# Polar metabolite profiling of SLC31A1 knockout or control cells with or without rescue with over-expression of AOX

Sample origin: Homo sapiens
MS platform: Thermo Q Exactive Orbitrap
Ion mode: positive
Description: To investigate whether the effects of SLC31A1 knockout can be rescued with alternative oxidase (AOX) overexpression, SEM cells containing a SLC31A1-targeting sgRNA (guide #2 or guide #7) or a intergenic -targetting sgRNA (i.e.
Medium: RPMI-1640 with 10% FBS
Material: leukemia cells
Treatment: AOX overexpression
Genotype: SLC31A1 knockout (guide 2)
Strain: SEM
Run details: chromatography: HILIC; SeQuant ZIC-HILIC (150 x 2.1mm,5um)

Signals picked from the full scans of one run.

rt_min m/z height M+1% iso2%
14.29 186.076 4.5e4 - -
14.29 159.077 4.0e4 - -
14.29 165.051 3.9e4 - -
14.29 133.069 3.6e4 - -
14.29 128.082 3.3e4 - -
14.29 204.106 3.2e4 - -
14.29 214.071 3.0e4 - -
14.29 211.169 2.9e4 - -
14.32 198.185 3.0e4 - -
14.34 163.071 1.1e5 - -
14.42 526.104 7.8e4 23 -
14.52 531.059 4.5e4 - -
14.52 419.061 4.1e4 - -
14.55 189.135 9.5e4 - -
14.55 311.178 4.4e4 - -
14.58 102.055 3.3e5 - -
14.58 202.119 2.2e5 - -
14.58 229.129 1.3e5 - -
14.60 200.165 3.0e4 - -
14.63 193.144 3.3e4 - -
14.71 456.937 9.9e4 26 -
14.73 190.119 1.1e5 - -
14.81 257.933 5.8e4 - -
14.91 227.183 3.6e4 - -
14.91 168.123 2.9e4 - -
14.99 129.066 1.3e5 - -
14.99 505.063 5.6e4 - -
15.04 221.113 2.6e5 8 -
15.04 152.047 1.9e5 - -
15.04 315.174 3.4e4 - -
15.14 798.993 3.3e4 - -
15.17 498.109 6.4e4 - -
15.17 294.227 3.3e4 - -
15.17 445.977 3.0e4 - -
15.46 74.096 2.4e5 - -
15.48 212.165 3.3e4 - -
15.53 241.155 5.3e4 - -
15.53 214.180 3.4e4 - -
15.64 119.082 7.2e4 - -
15.79 128.953 2.7e5 - -
15.84 202.180 4.8e4 - -
16.05 206.114 2.3e5 - -
16.05 236.124 1.9e5 8 -
16.05 182.077 1.7e5 - -
16.05 274.994 9.6e4 - -
16.05 280.983 6.6e4 - -
16.05 266.134 6.5e4 - -
16.05 234.077 6.5e4 - -
16.05 552.101 5.3e4 - -
16.05 334.960 3.7e4 - -
16.05 370.980 3.4e4 - -
16.05 261.121 3.4e4 - -
16.05 300.976 3.2e4 - -
16.05 220.925 3.2e4 - -
16.05 180.044 3.1e4 - -
16.05 158.081 2.9e4 - -
16.26 146.092 2.6e5 - -
16.26 162.087 1.5e5 - -
16.26 335.944 2.9e4 - -
16.28 124.041 3.8e4 - -
16.28 126.066 3.6e4 - -
16.31 322.909 5.9e4 - -
16.31 400.886 5.7e4 - -
16.31 128.082 3.1e4 - -
16.41 352.970 4.4e4 - -
16.41 141.051 4.0e4 - -
16.44 353.954 3.4e4 - -
16.47 144.077 5.6e4 - -
16.47 346.981 4.6e4 - -
16.49 163.033 3.6e4 - -
16.52 146.165 4.5e5 - -
16.62 304.899 3.6e4 - -
16.65 128.954 3.8e5 - -
16.65 293.004 4.6e4 - -
16.65 256.984 4.3e4 - -
16.78 163.071 1.4e5 - -
16.78 198.001 4.8e4 - -
16.78 440.942 4.1e4 - -
16.80 165.106 1.2e5 - -
16.93 351.936 1.1e5 - -
16.93 375.936 1.0e5 - -
16.98 311.944 3.7e4 - -
17.09 158.165 1.3e5 - -
17.09 367.092 4.7e4 - -
17.11 298.993 3.5e4 - -
17.17 179.061 5.2e4 - -
17.17 244.933 4.1e4 - -
17.19 142.948 5.8e4 - -
17.22 452.880 9.0e4 - -
17.22 393.946 8.1e4 - -
17.22 165.080 5.6e4 - -
17.24 218.936 3.2e4 - -
17.24 165.031 3.2e4 - -
17.27 197.017 1.0e5 - -
17.27 378.899 5.9e4 - -
17.27 390.876 3.3e4 - -
17.27 233.967 2.8e4 - -
17.30 315.970 8.2e4 - -
17.30 166.084 6.1e4 - -
17.32 135.076 1.3e5 - -
17.32 239.027 4.8e4 - -
17.32 269.061 4.0e4 - -
17.35 297.959 8.6e4 - -
17.35 165.081 6.2e4 - -
17.35 165.080 6.0e4 - -
17.35 375.902 3.6e4 - -
17.37 165.094 6.1e4 - -
17.37 278.903 4.0e4 - -
17.40 161.050 1.5e5 - -
17.40 221.017 7.7e4 - -
17.43 438.840 6.8e4 - -
17.43 219.983 3.0e4 - -
17.45 440.874 2.9e4 - -
17.48 374.902 2.0e5 - -
17.48 273.960 6.2e4 - -
17.48 418.892 4.9e4 - -
17.48 140.959 3.8e4 - -
17.48 300.884 2.9e4 - -
17.50 143.040 1.6e5 - -
17.50 422.866 5.3e4 - -
17.50 119.040 4.3e4 - -
17.50 344.891 3.6e4 - -
17.53 144.927 3.4e5 - -
17.53 186.944 1.6e5 13 13
17.53 296.925 1.3e5 - -
17.53 400.855 4.5e4 - -
17.53 266.914 4.5e4 - -
17.53 237.993 3.7e4 - -
17.53 137.050 3.4e4 - -
17.56 226.937 1.3e5 - -
17.56 218.949 7.4e4 - -
17.56 362.897 6.9e4 - -
17.56 202.934 4.4e4 - -
17.56 300.897 3.5e4 - -
17.56 322.878 3.3e4 - -
17.58 292.908 1.2e5 - -
17.58 570.808 5.4e4 - -
17.58 266.897 3.8e4 - -
17.58 676.767 3.3e4 - -
17.58 462.820 2.9e4 - -
17.63 160.181 3.6e4 - -
17.66 203.223 5.9e4 - -
17.66 192.131 3.7e4 - -
17.71 433.330 7.5e4 - -
17.73 140.972 2.7e5 - -
17.76 123.055 2.5e5 - -
17.76 168.953 1.6e5 - -
17.76 72.081 1.4e5 - -
17.76 172.153 1.1e5 - -
17.78 329.004 1.4e5 - -
17.78 89.107 1.3e5 - -
17.78 70.315 9.8e4 - -
17.78 299.182 7.8e4 - -
17.78 206.943 7.4e4 - -
17.81 84.963 2.8e5 - -
17.83 118.086 3.9e5 - -
17.83 186.912 9.5e4 - -
17.86 751.766 2.6e5 - -
17.86 168.938 2.6e5 - -
17.86 274.788 1.9e5 - -
17.86 340.713 1.2e5 - -
17.86 82.089 1.1e5 - -
17.86 217.105 1.0e5 - -
17.86 981.733 9.2e4 - -
17.88 83.060 3.7e5 - -
17.88 128.963 3.4e5 - -
17.88 213.110 3.2e5 - -
17.88 896.280 3.1e5 - -
17.88 729.788 2.6e5 - -
17.88 74.096 2.5e5 - -
17.88 234.821 2.3e5 - -
17.88 705.832 1.8e5 - -
17.88 79.646 1.7e5 - -
17.88 731.749 1.7e5 - -
17.88 168.888 1.2e5 - -
17.91 398.883 4.6e5 - -
17.91 910.717 4.0e5 - -
17.91 106.972 3.8e5 - -
17.91 487.867 3.8e5 - -
17.91 315.936 2.7e5 - -
17.91 235.011 2.4e5 - -
17.91 72.757 2.4e5 - -
17.91 728.318 2.2e5 - -
17.91 835.752 2.2e5 - -
17.91 526.831 2.1e5 - -
17.91 275.029 1.9e5 - -
17.91 708.307 1.8e5 - -
17.91 70.315 1.8e5 - -
17.91 248.931 1.5e5 - -
17.91 606.292 1.4e5 - -
17.91 941.713 1.3e5 - -
17.91 169.004 1.2e5 - -
17.91 70.753 6.6e4 - -
17.93 932.700 4.3e5 - -
17.93 234.902 3.4e5 - -
17.93 813.770 3.3e5 - -
17.93 678.764 3.3e5 - -
17.93 991.755 2.9e5 - -
17.93 292.876 2.6e5 - -
17.93 519.837 2.5e5 - -
